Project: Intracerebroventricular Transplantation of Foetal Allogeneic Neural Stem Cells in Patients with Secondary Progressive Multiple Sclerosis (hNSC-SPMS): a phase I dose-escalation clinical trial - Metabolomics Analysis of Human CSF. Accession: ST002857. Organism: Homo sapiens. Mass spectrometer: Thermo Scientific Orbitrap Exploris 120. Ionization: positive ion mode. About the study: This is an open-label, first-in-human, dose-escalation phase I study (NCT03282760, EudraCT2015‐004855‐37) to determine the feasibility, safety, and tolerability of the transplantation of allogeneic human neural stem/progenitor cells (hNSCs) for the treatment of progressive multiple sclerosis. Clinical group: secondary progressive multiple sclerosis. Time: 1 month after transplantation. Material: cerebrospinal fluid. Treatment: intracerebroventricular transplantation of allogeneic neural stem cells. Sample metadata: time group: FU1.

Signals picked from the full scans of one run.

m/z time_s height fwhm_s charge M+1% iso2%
766.5733 168 1.3e5 2 1 45 -
431.0681 168 1.2e5 2 - - -
535.1706 168 1.1e5 1 - - -
818.6035 168 1.1e5 2 1 57 -
382.0447 168 9.9e4 2 - - -
857.5860 168 8.3e4 3 - - -
383.2042 168 8.0e4 9 - - -
756.5519 168 7.7e4 2 1 58 -
503.1621 168 7.1e4 1 - - -
147.0642 168 6.6e4 1 - - -
753.5889 168 5.9e4 7 - - -
770.6023 168 4.7e4 4 - - -
575.4133 168 7.0e5 3 1 32 4
321.3152 168 1.8e5 3 1 31 -
448.1173 168 1.1e5 2 - - -
261.1309 168 1.1e5 8 - - -
725.1441 168 8.2e4 2 - - -
175.0342 168 6.9e4 1 - - -
174.0292 168 5.3e4 3 - - -
136.0482 168 4.9e4 2 - - -
493.2026 168 4.7e4 2 - - -
711.1280 169 1.5e5 2 1 62 -
763.0841 169 1.2e5 1 1 63 -
731.6068 169 5.1e4 15 - - -
717.0790 169 4.7e4 1 - - -
482.4054 169 4.5e5 3 - - -
526.4316 169 2.8e5 2 1 29 -
635.1300 169 1.8e5 3 - - -
570.4579 169 1.0e5 1 - - -
918.5421 169 8.3e4 7 - - -
637.1277 169 5.7e4 3 - - -
716.2295 169 2.3e5 3 - - -
505.0870 169 1.5e5 2 1 42 38
876.2673 169 9.7e4 2 - - -
784.0759 169 5.8e4 2 - - -
710.1488 169 4.8e4 2 - - -
785.1467 170 3.6e5 2 1 80 59
808.0771 170 1.3e5 2 - - -
329.1596 170 1.2e5 2 - - -
795.0699 170 1.1e5 2 - - -
821.0850 170 9.7e4 3 - - -
713.1074 170 9.5e4 1 1 66 -
782.0614 170 8.7e4 2 - - -
271.2269 170 6.3e4 1 - - -
833.0846 170 5.8e4 2 - - -
822.5970 170 5.4e4 2 - - -
188.0004 170 4.6e4 2 - - -
239.2370 170 2.8e5 1 1 13 -
795.5741 170 2.4e5 3 2 81 -
353.2663 170 1.8e5 2 - - -
906.0808 170 1.6e5 2 1 63 40
809.0845 170 1.4e5 2 1 53 -
234.1319 170 1.3e5 2 2 33 -
829.5679 170 5.2e4 1 - - -
929.2258 170 4.7e4 1 1 75 -
819.5748 170 4.6e4 2 - - -
425.2875 170 5.2e5 1 1 24 -
905.0802 170 1.6e5 2 - - -
67.0416 170 6.9e4 6 - - -
483.4088 170 9.4e4 2 - - -
785.0858 170 4.8e4 2 - - -
438.3791 171 6.4e5 1 1 23 -
702.2143 171 3.9e5 2 1 58 41
350.3266 171 2.7e5 1 - - -
105.9537 171 2.6e5 5 - - -
768.1184 171 1.6e5 2 1 70 72
727.1230 171 1.4e5 2 1 54 48
377.3262 171 1.3e5 2 - - -
636.1306 171 1.1e5 3 - - -
780.1912 171 1.0e5 2 - - -
598.1479 171 1.0e5 1 - - -
879.2845 171 9.4e4 2 1 57 -
651.1252 171 9.4e4 1 - - -
540.8898 171 9.2e4 1 - - -
782.1896 171 9.1e4 2 - - -
603.1032 171 5.9e4 2 - - -
630.1930 171 4.8e4 3 - - -
103.9555 171 6.8e5 2 - - -
147.9837 171 6.5e5 3 - - -
394.3527 171 5.2e5 2 1 25 -
431.9172 171 6.1e4 2 - - -
149.0447 171 5.2e5 1 - - -
315.0930 172 7.0e5 2 - - -
447.1170 172 5.2e5 3 - - -
299.0793 172 4.5e5 2 - - -
568.1915 172 4.4e5 2 - - -
150.0443 172 2.6e5 1 - - -
147.0643 172 2.5e5 3 - - -
264.0903 172 2.5e5 1 - - -
249.0584 172 2.4e5 2 - - -
207.0326 172 2.2e5 2 - - -
281.0459 172 2.1e5 2 - - -
147.0662 172 2.0e5 1 - - -
806.5677 172 7.6e5 3 1 58 -
298.0818 172 7.0e5 2 - - -
543.1033 172 6.0e5 2 - - -
834.5991 172 5.0e5 3 - - -
816.5885 172 4.2e5 2 1 84 -
790.5726 172 3.9e5 2 - - -
266.9995 172 2.5e5 1 - - -
139.9077 172 2.4e5 1 - - -
389.1122 172 2.1e5 2 - - -
541.1433 173 6.3e5 2 - - -
322.0777 173 5.8e5 2 - - -
168.0549 173 3.8e5 2 - - -
151.0417 173 2.2e5 2 - - -
309.0249 173 1.6e5 2 - - -
308.0257 173 6.7e5 2 - - -
73.0464 173 4.7e5 2 - - -
498.9014 173 4.1e5 15 - - -
300.0611 173 3.7e5 2 - - -
301.0586 173 2.6e5 3 - - -
566.8888 173 2.5e5 16 - - -
270.9778 173 2.4e5 2 - - -
225.0428 173 2.4e5 2 - - -
812.6167 173 2.3e5 15 - - -
540.1250 173 5.1e5 1 1 38 -
247.1666 173 4.0e5 4 - - -
711.1278 173 3.1e5 1 - - -
709.1486 173 5.9e5 1 - - -
118.0864 173 2.4e5 1 - - -
845.1135 174 6.1e5 1 1 64 71
707.1695 174 3.9e5 2 - - -
140.0683 174 3.5e5 4 - - -
727.1231 174 2.4e5 1 1 74 -
919.1518 174 2.0e5 1 - - -
713.1257 174 1.5e5 1 - - -
69.0446 174 1.5e5 1 - - -
704.1932 174 1.5e5 1 - - -
481.1570 174 7.5e4 1 - - -
634.8764 174 1.1e5 9 - - -
67.0416 174 5.7e4 11 - - -
683.5437 175 2.9e5 1 1 42 7
421.2538 175 2.8e5 2 1 21 -
254.6453 175 5.5e4 2 - - -
378.7572 175 4.8e4 1 - - -
188.0004 175 4.7e4 2 - - -
358.2437 175 1.5e5 2 2 45 -
239.2370 175 2.5e5 2 1 19 -
234.1320 175 1.5e5 2 - - -
766.5730 175 5.8e4 7 1 54 -
105.9534 176 1.0e5 2 - - -
783.0687 176 8.1e4 8 - - -
857.1853 176 5.3e4 2 - - -
355.0699 176 5.3e5 2 1 23 -
785.1466 176 4.2e5 1 1 77 55
727.1227 176 3.0e5 1 1 53 36
635.1300 176 2.5e5 2 1 49 36
447.0995 176 1.8e5 2 1 26 -
781.1891 176 1.1e5 2 1 80 51
780.1919 176 1.0e5 1 - - -
651.1251 176 7.7e4 2 - - -
412.0935 176 5.8e4 6 - - -
669.1564 176 3.6e5 2 1 58 36
355.2821 176 2.4e5 2 1 16 -
248.0589 176 1.6e5 2 - - -
731.1311 176 1.6e5 1 - - -
732.2247 176 1.3e5 1 1 53 54
725.1228 176 1.0e5 2 1 66 -
373.0811 176 8.2e4 2 - - -
667.1769 176 6.3e4 6 - - -
734.5702 176 5.7e4 11 - - -
874.5551 176 5.5e4 11 - - -
849.5430 176 5.2e4 14 - - -
367.2455 176 4.6e4 4 - - -
489.1068 176 4.6e4 4 - - -
799.1623 176 4.9e5 3 1 68 51
582.2077 176 2.6e5 3 1 35 23
575.1058 176 1.1e5 6 1 51 47
627.1196 176 1.1e5 2 1 33 -
912.1977 176 1.0e5 4 - - -
913.1986 176 9.9e4 2 1 72 41
630.1747 176 7.5e4 1 1 36 -
308.0257 176 6.5e4 3 - - -
581.1141 176 6.4e4 4 - - -
88.0758 176 6.1e4 16 - - -
776.2326 176 5.5e4 3 - - -
113.0711 177 7.8e5 1 - - -
124.0870 177 6.1e5 1 - - -
83.0604 177 4.7e5 2 - - -
794.2069 177 2.1e5 2 - - -
703.2144 177 2.1e5 6 - - -
795.2068 177 1.8e5 2 - - -
170.0964 177 9.9e4 22 - - -
771.5764 177 5.0e4 3 - - -
411.0938 177 2.4e5 17 - - -
796.2050 177 1.5e5 2 1 47 22
635.1486 177 9.2e4 7 - - -
383.2041 177 6.9e4 11 - - -
376.3186 177 1.0e5 4 - - -
608.8771 177 9.1e4 7 - - -
795.0689 177 7.0e4 9 - - -
427.2205 177 5.6e4 22 - - -
513.4126 177 5.5e4 3 - - -
118.0864 177 2.2e5 23 - - -
145.9792 177 2.1e5 7 - - -
163.0978 177 1.3e5 2 - - -
481.1572 177 1.2e5 7 - - -
711.1277 177 6.3e4 1 - - -
165.1135 177 5.8e4 5 - - -
354.3367 177 5.0e4 3 - - -
319.2244 177 5.0e4 14 - - -
103.9555 178 6.9e5 5 - - -
294.9390 178 3.7e5 10 - - -
102.1279 178 2.1e5 26 - - -
840.1578 178 1.6e5 2 1 74 64
171.1491 178 9.1e4 19 - - -
482.1537 178 7.6e4 10 1 31 -
229.1410 178 5.6e4 7 - - -
124.0871 178 5.4e5 1 - - -
83.0605 178 4.9e5 1 - - -
113.0711 178 4.7e5 2 - - -
775.1568 178 1.1e5 4 - - -
153.1134 178 5.9e4 2 - - -
82.0526 178 5.4e4 6 - - -
619.0985 178 3.7e5 2 1 57 34
614.1430 178 2.8e5 2 1 49 37
687.1666 178 1.7e5 2 1 71 40
101.0712 178 1.3e5 1 - - -
589.4291 178 9.8e4 3 1 27 -
597.1165 178 8.3e4 2 1 56 -
110.5219 178 5.5e4 3 - - -
702.2141 178 3.1e5 7 - - -
685.1876 178 1.1e5 5 1 58 -
158.0964 178 1.0e5 19 - - -
809.0844 178 9.5e4 8 - - -
723.3610 178 5.6e4 6 - - -
630.1927 178 5.1e4 6 - - -
702.8643 179 8.3e4 9 - - -
776.1573 179 7.4e4 4 1 73 -
584.4738 179 6.6e4 3 1 48 -
100.0759 179 6.5e4 22 - - -
744.5915 179 6.2e4 10 - - -
153.1386 179 5.6e4 7 - - -
357.0493 179 5.4e4 1 - - -
361.2222 179 5.1e4 22 - - -
105.9537 179 3.4e5 4 - - -
540.4474 179 1.4e5 4 1 37 -
147.9774 179 1.1e5 7 - - -
184.9855 179 6.2e4 5 - - -
429.0888 179 3.6e5 2 1 35 18
247.1666 179 3.2e5 18 - - -
447.0996 179 2.3e5 2 1 44 21
545.4028 179 2.0e5 3 1 31 -
797.1831 179 1.9e5 3 1 60 54
792.2278 179 1.3e5 2 1 59 40
731.1311 179 8.5e4 2 1 75 71
813.6851 179 6.0e4 12 - - -
228.9557 179 5.7e4 6 - - -
480.1574 180 2.9e5 11 - - -
725.1229 180 1.9e5 2 1 68 41
732.2248 180 1.2e5 2 - - -
918.5425 180 7.0e4 8 1 49 -
469.3865 180 5.3e4 3 - - -
496.4211 180 1.7e5 2 1 28 -
256.2635 180 1.5e5 2 - - -
488.1093 180 1.3e5 10 - - -
797.0848 180 7.2e4 7 2 93 -
88.1122 180 7.0e4 10 - - -
770.8514 180 4.7e4 8 - - -
501.3765 180 3.4e5 4 1 30 -
105.9537 180 3.2e5 3 - - -
540.8896 180 1.1e5 6 - - -
420.8851 180 7.6e4 8 - - -
113.0711 180 5.1e5 1 - - -
124.0871 180 4.0e5 1 - - -
83.0605 180 4.0e5 1 - - -
87.0918 180 1.5e5 1 - - -
472.9021 180 9.4e4 6 - - -
818.6043 180 7.0e4 5 - - -
114.0664 180 4.6e4 15 - - -
457.3502 181 6.6e5 4 1 27 5
619.0985 181 2.8e5 2 1 42 -
452.3948 181 1.5e5 2 1 30 -
408.3685 181 2.6e5 2 1 25 -
391.3420 181 5.0e4 2 - - -
124.0870 182 3.6e5 1 - - -
784.5869 182 3.4e5 15 - - -
83.0604 182 2.4e5 1 - - -
455.3346 182 1.4e5 2 - - -
841.1582 182 1.4e5 3 - - -
842.1564 182 1.3e5 3 1 47 -
364.3423 182 1.1e5 2 - - -
695.0971 182 8.8e4 3 1 46 39
772.5851 182 6.5e4 9 1 55 -
282.2793 182 6.1e4 2 - - -
858.5983 182 5.0e4 4 - - -
369.2976 182 4.7e5 4 1 20 -
796.6216 182 5.8e4 11 - - -
114.0735 183 5.4e5 2 - - -
475.0035 183 8.3e4 1 1 36 -
618.1534 183 8.3e4 1 1 49 -
375.0634 183 5.5e4 2 - - -
657.1120 183 5.3e5 2 1 47 30
523.0977 183 5.2e5 2 1 37 24
725.0993 183 2.6e5 2 1 51 35
579.1061 183 1.4e5 4 1 52 38
613.1478 183 1.4e5 2 - - -
639.1014 183 1.2e5 2 1 52 26
848.5391 183 1.1e5 11 - - -
563.0743 183 8.3e4 2 1 36 42
762.1809 183 7.5e4 3 1 63 -
546.1138 183 6.8e4 2 - - -
861.0736 183 6.1e4 2 1 43 -
507.0663 183 5.5e4 2 - - -
567.0611 183 5.0e4 1 - - -
711.1282 183 4.2e5 1 1 54 35
706.1727 183 2.1e5 2 - - -
764.1598 183 2.0e5 1 1 58 39
840.1580 183 1.9e5 4 - - -
845.1132 183 1.6e5 4 1 78 59
788.6090 183 1.6e5 12 - - -
727.1436 183 7.9e4 3 - - -
729.1231 183 6.0e4 2 1 60 -
325.2714 183 5.6e4 5 - - -
589.4292 183 5.5e4 1 - - -
799.1625 183 6.2e5 2 1 66 50
794.2069 183 3.1e5 3 - - -
745.1544 183 2.9e5 3 1 58 42
795.2075 183 2.8e5 3 1 64 28
778.2119 183 1.3e5 3 1 70 42
795.6092 183 1.0e5 10 - - -
743.1752 183 8.7e4 2 1 60 37
573.1475 183 8.7e4 1 1 54 -
836.6168 183 8.0e4 11 - - -
769.1155 183 7.8e4 2 1 72 43
728.1445 183 6.5e4 4 - - -
568.1917 183 6.3e4 2 - - -
783.1675 184 3.9e5 2 1 57 42
743.5786 184 4.9e4 11 - - -
783.0691 184 8.9e4 3 1 35 -
796.0768 184 1.2e5 11 - - -
821.0848 184 5.7e4 10 - - -
403.2327 185 5.9e5 23 - - -
619.0986 185 5.2e5 2 1 51 30
614.1431 185 3.4e5 2 1 46 31
83.0605 185 2.1e5 1 - - -
101.0711 185 8.3e4 1 - - -
690.1413 185 4.9e4 3 1 51 -
695.0968 185 1.4e5 2 1 57 39
575.1058 185 5.5e4 9 1 46 -
785.0857 185 4.7e4 8 - - -
387.1327 186 2.6e5 2 1 23 18
457.3503 186 1.2e5 2 - - -
369.1220 186 9.9e4 1 - - -
795.0692 186 7.8e4 4 - - -
113.0711 186 6.7e5 1 - - -
124.0871 186 5.4e5 1 - - -
83.0605 186 3.4e5 2 - - -
244.1908 186 1.7e5 2 - - -
404.2361 186 1.5e5 23 - - -
250.1777 186 1.1e5 2 - - -
237.0801 186 1.1e5 1 - - -
449.1137 186 6.4e4 1 - - -
218.9197 186 6.2e4 12 - - -
771.5759 186 5.1e4 4 2 72 -
228.1958 187 6.5e5 2 1 16 -
845.1134 187 4.9e5 1 1 80 62
840.1580 187 4.0e5 2 1 69 56
209.1536 187 2.2e5 2 1 12 -
376.3187 187 2.0e5 2 1 23 -
208.1696 187 1.6e5 2 - - -
515.1025 187 1.6e5 1 - - -
182.9851 187 1.5e5 15 - - -
198.1852 187 1.4e5 1 - - -
597.1167 187 1.1e5 2 1 48 24
173.1324 187 9.7e4 1 - - -
191.1430 187 9.0e4 2 - - -
498.1664 187 8.8e4 1 - - -
809.0846 187 8.1e4 9 1 66 -
209.1774 187 7.6e4 1 - - -
476.2961 187 6.3e4 1 - - -
567.1157 187 6.1e4 1 - - -
488.8727 187 6.0e4 11 - - -
354.3366 187 5.5e4 2 - - -
266.1728 187 5.5e4 2 - - -
799.5774 187 4.8e4 2 - - -
424.2826 187 4.6e4 1 - - -
80.0495 187 6.5e5 22 - - -
429.0888 187 2.3e5 2 1 27 23
447.0999 187 3.3e5 2 1 32 21
469.0813 187 1.1e5 1 - - -
103.9555 188 4.8e5 2 - - -
110.5217 188 5.0e4 4 - - -
369.2976 188 1.5e5 2 - - -
98.5122 188 2.5e5 19 - - -
552.1972 188 2.2e5 2 1 32 -
859.1652 188 1.8e5 2 1 71 68
781.1883 188 1.4e5 5 1 74 53
557.1529 188 9.4e4 2 1 40 -
709.1486 188 2.4e5 2 1 63 36
135.0030 188 1.7e5 11 - - -
799.1626 188 1.7e5 2 1 58 54
89.5068 188 1.4e5 22 - - -
675.4236 188 1.1e5 2 1 37 -
854.2099 188 8.3e4 2 - - -
670.4682 188 7.7e4 2 1 36 -
83.0605 189 2.8e5 1 - - -
87.0918 189 1.1e5 1 - - -
776.2330 189 1.1e5 3 1 77 50
